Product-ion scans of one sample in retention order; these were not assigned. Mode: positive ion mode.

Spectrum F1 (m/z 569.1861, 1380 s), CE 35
mz = { 334.2912,431.1702,449.0414,455.1520,461.0138,485.0024,497.2159,515.0382,533.0370,550.9728 };
intensity = { 3,10,9,3,5,7,6,13,100,90 };

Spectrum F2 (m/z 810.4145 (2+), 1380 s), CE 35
mz = { 665.9456,680.0887,681.0909,722.5612,736.5591,737.5766,788.6100,801.7543,1164.4338,1165.4598 };
intensity = { 10,48,11,11,100,17,10,15,17,12 };

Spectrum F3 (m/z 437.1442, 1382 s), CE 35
mz = { 275.1602,299.1404,317.0726,341.0911,353.2416,371.1588,383.0599,401.1582,419.0029,420.0923 };
intensity = { 5,2,25,15,3,5,20,11,100,4 };

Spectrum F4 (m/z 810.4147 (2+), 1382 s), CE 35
mz = { 665.8768,680.0208,681.0381,722.6025,736.5573,737.5729,788.4522,801.8654,1164.4963,1165.4729 };
intensity = { 8,50,11,12,100,18,10,14,18,11 };

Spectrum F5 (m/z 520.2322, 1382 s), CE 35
mz = { 288.1490,373.2174,374.1949,391.0792,502.2064 };
intensity = { 5,100,13,13,5 };

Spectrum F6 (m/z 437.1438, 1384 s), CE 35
mz = { 275.1058,299.1698,317.2646,341.1068,353.2458,371.0155,383.1116,401.0635,419.0472,420.0646 };
intensity = { 5,3,24,15,4,6,19,10,100,3 };

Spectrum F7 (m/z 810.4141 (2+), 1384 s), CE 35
mz = { 666.0617,680.0610,681.0290,722.6732,736.5314,737.4891,787.9087,801.8734,1164.5421,1165.5442 };
intensity = { 15,57,13,15,100,22,11,16,23,11 };

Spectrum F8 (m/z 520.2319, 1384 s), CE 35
mz = { 288.1405,373.2761,374.2547,391.1008,502.2480 };
intensity = { 4,100,10,14,5 };

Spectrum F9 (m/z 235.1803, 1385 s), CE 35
mz = { 86.0744,87.0478,151.0907,166.0631,221.2279 };
intensity = { 100,42,11,94,3 };

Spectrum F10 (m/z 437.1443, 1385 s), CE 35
mz = { 275.1523,317.0581,341.0992,353.1608,370.9585,382.9702,400.4258,401.1359,418.2213,419.0770 };
intensity = { 5,30,17,5,8,22,7,11,23,100 };

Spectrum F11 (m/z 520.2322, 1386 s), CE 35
mz = { 288.2499,373.1998,374.1592,391.0514,502.1724 };
intensity = { 5,100,14,16,6 };

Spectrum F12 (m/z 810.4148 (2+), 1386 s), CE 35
mz = { 666.0692,680.0804,681.0771,722.6136,736.3858,737.0468,788.0793,802.0501,1164.4551,1165.4976 };
intensity = { 18,77,16,22,100,84,24,17,32,19 };

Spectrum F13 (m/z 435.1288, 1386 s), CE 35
mz = { 267.1534,279.1304,297.1178,315.0919,321.1561,339.0209,368.8481,381.0469,399.0074,417.0477 };
intensity = { 3,5,12,12,3,4,4,16,37,100 };

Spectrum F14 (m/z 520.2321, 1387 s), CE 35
mz = { 288.1968,373.1782,374.2190,391.0446,502.1603 };
intensity = { 5,100,14,17,6 };

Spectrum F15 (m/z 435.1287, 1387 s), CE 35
mz = { 279.1239,297.1175,314.9916,321.1511,369.0815,381.0262,398.4698,399.0818,416.4391,417.0815 };
intensity = { 3,12,15,3,3,16,4,39,11,100 };

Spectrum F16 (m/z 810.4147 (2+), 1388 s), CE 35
mz = { 666.1616,680.0303,680.9833,722.6279,736.5851,737.5715,787.8028,801.8034,1164.3835,1165.4626 };
intensity = { 14,48,12,13,100,16,10,12,17,13 };

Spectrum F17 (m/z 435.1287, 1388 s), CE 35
mz = { 275.1347,299.2071,317.2020,341.1058,353.1757,371.0387,383.0262,401.2384,418.4891,419.0938 };
intensity = { 5,5,21,16,5,7,21,17,21,100 };

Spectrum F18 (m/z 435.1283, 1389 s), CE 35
mz = { 279.1594,297.0870,314.9722,321.2047,339.0505,351.2068,369.0212,381.0709,399.0869,417.0082 };
intensity = { 3,9,11,4,3,2,2,14,40,100 };

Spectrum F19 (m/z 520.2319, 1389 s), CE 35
mz = { 288.1511,373.2190,374.2144,391.0543,502.2455 };
intensity = { 5,100,15,18,8 };

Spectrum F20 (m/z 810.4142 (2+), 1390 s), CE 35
mz = { 666.0630,679.8126,680.5041,722.6306,736.4001,737.0232,788.5649,801.9144,1164.4360,1165.4807 };
intensity = { 24,56,42,27,100,77,20,70,37,19 };

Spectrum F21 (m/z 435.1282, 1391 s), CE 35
mz = { 279.1864,297.2292,315.0453,321.1332,351.0659,369.0258,381.1996,399.1032,417.0148,418.0207 };
intensity = { 3,9,13,3,2,3,14,38,100,3 };

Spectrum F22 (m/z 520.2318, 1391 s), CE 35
mz = { 270.1335,288.2097,373.1191,374.2004,391.0803,502.1528,503.2518 };
intensity = { 2,4,100,16,19,9,2 };

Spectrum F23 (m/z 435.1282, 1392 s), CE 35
mz = { 280.1219,298.2047,315.1678,316.0993,322.1500,340.1047,351.9271,382.0568,400.0489,418.0553 };
intensity = { 4,11,4,6,4,3,4,15,43,100 };

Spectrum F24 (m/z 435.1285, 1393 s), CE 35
mz = { 279.1102,297.0868,315.1970,321.1810,339.1985,351.1422,369.0212,381.0660,399.0780,417.0581 };
intensity = { 3,10,10,3,3,3,3,16,40,100 };

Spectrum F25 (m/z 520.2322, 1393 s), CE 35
mz = { 288.1506,373.2197,374.2043,391.0921,392.0910,502.2443,503.3708 };
intensity = { 5,100,16,19,3,10,2 };

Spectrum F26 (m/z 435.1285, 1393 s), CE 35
mz = { 280.1223,297.1554,298.2135,315.0020,316.1546,322.1991,369.9611,382.0755,400.1256,418.0052 };
intensity = { 4,3,9,3,9,3,3,15,41,100 };

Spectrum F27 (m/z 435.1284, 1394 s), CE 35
mz = { 279.1962,297.1777,315.0439,321.0702,338.9586,350.9888,368.9477,381.0241,399.0827,417.0539 };
intensity = { 3,11,12,4,2,3,3,16,39,100 };

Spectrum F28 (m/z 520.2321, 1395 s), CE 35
mz = { 288.1692,373.1879,374.1591,391.1166,502.2208,503.1811 };
intensity = { 5,100,15,21,10,2 };

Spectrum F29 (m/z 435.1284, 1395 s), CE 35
mz = { 280.1033,297.1478,298.1884,315.2699,316.1791,322.1720,369.9208,382.1278,400.0384,418.1634 };
intensity = { 4,4,13,5,11,5,4,16,53,100 };

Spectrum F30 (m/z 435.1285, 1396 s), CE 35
mz = { 279.1392,297.1152,315.0583,321.1635,339.1212,350.9605,369.0506,381.0496,399.0807,417.0718 };
intensity = { 3,12,12,4,3,3,3,15,40,100 };

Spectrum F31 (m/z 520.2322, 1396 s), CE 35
mz = { 270.2682,288.1942,373.2191,374.3068,391.0985,392.2057,502.1817,503.1892 };
intensity = { 2,6,100,14,21,2,11,3 };

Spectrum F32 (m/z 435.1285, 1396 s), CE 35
mz = { 280.2290,297.2123,298.1918,315.1233,316.1581,322.2067,369.9457,382.0345,400.0444,418.0732 };
intensity = { 3,5,10,3,7,4,3,17,37,100 };

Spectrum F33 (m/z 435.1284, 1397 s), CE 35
mz = { 279.1596,297.1883,314.9916,321.1908,350.9716,368.8863,381.0057,399.0445,417.0288,418.1375 };
intensity = { 3,10,13,3,3,4,14,40,100,2 };

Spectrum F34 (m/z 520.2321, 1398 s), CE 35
mz = { 270.1948,288.1636,373.2228,391.1367,502.2471 };
intensity = { 3,5,100,19,11 };

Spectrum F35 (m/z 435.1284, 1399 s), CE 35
mz = { 279.1779,297.1288,315.0205,321.2108,339.1891,368.9178,381.0040,399.0257,416.9824 };
intensity = { 3,10,12,3,2,3,15,39,100 };

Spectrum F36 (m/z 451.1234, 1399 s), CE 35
mz = { 281.0095,287.1036,299.0793,305.0342,347.0477,383.0822,415.0212,431.1143,432.2555,433.0089 };
intensity = { 6,5,5,100,8,5,20,14,10,34 };

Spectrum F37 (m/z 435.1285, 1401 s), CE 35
mz = { 279.1697,297.1205,315.0566,321.0982,350.9440,369.0174,380.9983,399.0201,417.0245,418.1010 };
intensity = { 3,11,10,3,3,3,14,40,100,3 };

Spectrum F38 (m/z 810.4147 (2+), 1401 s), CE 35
mz = { 666.0770,679.7897,680.5040,736.3221,736.9995,788.1484,801.9532,1065.5138,1164.4343,1165.5254 };
intensity = { 28,49,49,84,100,26,76,16,34,24 };

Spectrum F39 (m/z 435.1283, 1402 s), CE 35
mz = { 279.0973,297.1904,315.0285,321.1433,338.9060,351.1015,380.9838,399.0625,417.0108,417.9900 };
intensity = { 3,10,12,4,3,3,14,40,100,3 };

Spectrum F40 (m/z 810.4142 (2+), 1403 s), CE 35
mz = { 666.5580,679.8511,680.5729,723.1334,736.2858,737.1089,788.1657,801.8603,1164.4594,1165.4781 };
intensity = { 11,45,38,15,82,100,29,25,31,19 };

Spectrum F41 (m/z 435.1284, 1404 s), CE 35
mz = { 279.2119,297.1025,314.9621,321.1259,339.2015,369.0457,381.0602,399.0344,416.4323,417.0804 };
intensity = { 3,12,13,4,3,4,17,45,12,100 };

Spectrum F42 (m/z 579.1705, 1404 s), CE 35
mz = { 271.1110,272.1078,433.0073 };
intensity = { 100,7,7 };

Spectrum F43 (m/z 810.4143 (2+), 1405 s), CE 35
mz = { 666.4866,680.0795,681.0300,722.6609,736.5839,737.4263,788.0933,801.7578,1164.4299,1165.5159 };
intensity = { 9,48,11,15,100,18,15,16,19,13 };

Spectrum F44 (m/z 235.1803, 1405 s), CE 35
mz = { 86.0696,87.0509,151.1160,166.1049,221.2318,227.1054 };
intensity = { 100,48,12,96,4,2 };

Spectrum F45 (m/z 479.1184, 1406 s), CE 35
mz = { 317.0906 };
intensity = { 100 };

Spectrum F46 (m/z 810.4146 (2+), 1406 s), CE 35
mz = { 679.8137,680.5314,722.6111,736.3476,737.0482,788.0876,801.7121,1065.4896,1164.4441,1165.4983 };
intensity = { 44,54,22,99,100,30,25,15,35,19 };

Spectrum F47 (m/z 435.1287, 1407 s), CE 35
mz = { 279.1153,297.0786,314.9727,321.0984,339.1399,350.9901,381.0153,399.0179,417.0119,418.0740 };
intensity = { 3,11,11,4,2,3,15,39,100,3 };

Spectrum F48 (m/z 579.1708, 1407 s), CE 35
mz = { 271.1106,433.0626 };
intensity = { 100,9 };

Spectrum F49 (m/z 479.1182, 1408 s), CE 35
mz = { 317.1385 };
intensity = { 100 };

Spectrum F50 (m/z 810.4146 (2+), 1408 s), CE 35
mz = { 666.0310,679.7819,680.4993,723.1365,736.3218,737.0583,788.0975,801.7282,1164.4558,1165.5269 };
intensity = { 23,41,46,13,80,100,24,20,27,16 };

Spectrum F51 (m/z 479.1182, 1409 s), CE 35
mz = { 317.1591,318.1195 };
intensity = { 100,8 };

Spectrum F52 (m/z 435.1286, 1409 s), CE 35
mz = { 273.1680,279.1168,297.1559,315.1722,321.1039,339.1555,369.0443,380.9872,399.1516,417.0213 };
intensity = { 3,4,12,10,5,3,3,17,38,100 };

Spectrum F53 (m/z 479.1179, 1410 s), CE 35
mz = { 317.1602 };
intensity = { 100 };

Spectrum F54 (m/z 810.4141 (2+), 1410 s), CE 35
mz = { 666.5466,679.8091,680.4832,736.6038,737.6027,788.1197,801.7926,1164.4374,1165.5409,1221.4648 };
intensity = { 9,25,34,100,18,14,15,21,12,9 };

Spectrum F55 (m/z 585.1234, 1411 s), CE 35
mz = { 295.1278,313.0981,314.2065,337.1000,415.1384,416.1987,433.1385,549.0462,567.0429,568.2073 };
intensity = { 11,100,15,11,70,16,10,8,70,18 };

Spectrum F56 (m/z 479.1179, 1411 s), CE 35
mz = { 317.1673,318.1442,462.0254 };
intensity = { 46,100,3 };

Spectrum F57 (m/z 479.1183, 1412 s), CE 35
mz = { 317.1369 };
intensity = { 100 };

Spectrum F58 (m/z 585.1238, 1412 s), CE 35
mz = { 295.0993,313.0897,314.1345,337.1191,415.1011,416.1138,433.0473,549.1242,567.0641,568.1466 };
intensity = { 11,100,15,13,76,18,11,9,69,17 };

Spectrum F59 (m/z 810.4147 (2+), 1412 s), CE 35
mz = { 666.0242,679.8126,680.5569,736.6057,737.5899,788.1010,801.7651,1164.5337,1165.4917,1221.4897 };
intensity = { 12,25,32,100,18,15,13,16,11,9 };

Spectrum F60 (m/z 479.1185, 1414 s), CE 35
mz = { 317.0701 };
intensity = { 100 };

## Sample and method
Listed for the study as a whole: Jatropha curcas, blank sample
Mass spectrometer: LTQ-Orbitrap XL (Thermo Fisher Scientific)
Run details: organism: Jatropha curcas; tissue: fruit; dev stage: stage 1 (female flower-buds)
Data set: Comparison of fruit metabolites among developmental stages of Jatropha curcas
